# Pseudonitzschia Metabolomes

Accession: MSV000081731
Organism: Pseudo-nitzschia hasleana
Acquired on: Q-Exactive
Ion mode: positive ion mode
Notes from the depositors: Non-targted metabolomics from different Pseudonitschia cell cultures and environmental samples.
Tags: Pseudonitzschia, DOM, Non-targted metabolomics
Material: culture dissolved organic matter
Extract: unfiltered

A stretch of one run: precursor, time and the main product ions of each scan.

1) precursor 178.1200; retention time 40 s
132.0116  10000, 178.1228  3955, 86.0061  2908, 105.0006  451

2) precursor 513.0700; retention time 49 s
208.9802  10000, 368.0340  1298, 382.0495  1140, 324.0435  851, 310.0280  667, 174.0770  610, 115.0630  524, 260.1005  521, 513.0701  509, 144.0657  494, 130.0864  491, 354.0168  437, 102.0550  419, 114.0552  398, 469.0782  356, 216.1110  352

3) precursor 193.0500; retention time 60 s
147.0476  10000, 84.0572  6567, 97.0285  1696, 161.0270  1429, 193.0526  1033, 143.0164  710, 87.0265  582

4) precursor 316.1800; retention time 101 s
316.1758  10000, 298.1646  7563, 280.1545  1882, 190.1080  725, 98.0602  365, 116.0708  318, 220.1336  306, 172.0969  291, 292.9989  291, 224.1287  257, 206.1173  249

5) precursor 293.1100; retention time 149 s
293.1066  10000, 263.0963  3594, 262.0884  2070, 222.0699  1619, 261.0799  261, 252.0800  204, 235.0543  165, 231.0704  120

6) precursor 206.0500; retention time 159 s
178.0500  10000, 189.0743  3748, 147.0636  2527, 146.0601  856, 188.1068  645, 145.0843  475, 132.0446  394, 119.0689  303

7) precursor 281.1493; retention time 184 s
281.1519  10000, 120.0809  6479, 166.0865  6060, 264.1228  3635, 249.1363  3213, 116.0705  3135, 263.1393  2109, 98.0601  920, 124.0758  910, 249.0870  802, 120.0446  688, 218.1182  635, 263.1068  500, 147.0816  447, 105.0697  365, 130.0654  358, 245.1161  353, 149.0596  325, 88.0761  318, 235.0971  313, 137.0597  311, 95.0494  306, 161.0963  305, 93.0700  305, 97.0651  305, 87.0443  305, 133.1014  302, 175.0752  293, 207.1011  261, 121.0286  257, 125.0789  250, 123.0808  247, 119.0857  244, 240.0771  244, 133.0652  243, 192.1030  236

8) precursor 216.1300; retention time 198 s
170.0797  10000, 216.1290  6997, 117.0574  1788, 169.0762  1009, 139.0754  595, 118.0414  367

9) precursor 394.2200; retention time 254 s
376.2124  10000, 394.2242  6709, 180.1020  4331, 344.1864  3679, 148.0757  1737, 196.0972  757, 255.1134  682, 224.0920  644, 327.1833  600, 376.1445  586, 192.0655  561, 120.0812  394

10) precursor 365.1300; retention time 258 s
305.1128  10000, 365.1295  7422, 245.0926  4023, 333.1083  3555, 323.1237  3442, 263.1028  2751, 287.1022  2581, 347.1212  1383, 315.0969  1232, 291.0963  1119, 259.1091  868, 203.1066  741, 273.0842  671, 152.1072  635, 163.1125  499, 287.1634  488, 203.0804  455, 242.0799  454, 329.1069  432, 241.0947  414, 269.0887  401, 305.1684  396, 247.1053  361, 176.0697  349, 289.1143  349, 217.0963  346, 166.0488  330, 168.0645  325, 301.1079  322, 301.1420  310, 333.1440  303, 157.0999  302, 181.1214  301

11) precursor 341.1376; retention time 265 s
194.0693  10000, 341.1381  7637, 282.0889  4382, 236.0838  3650, 281.0898  895, 120.0808  794, 235.0982  433, 207.1151  412, 134.0365  406, 135.0211  386, 117.0910  351, 297.1234  335, 130.0976  331, 323.1100  320, 149.0711  314

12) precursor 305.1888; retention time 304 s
132.0843  10000, 84.0809  3601, 305.1889  1453
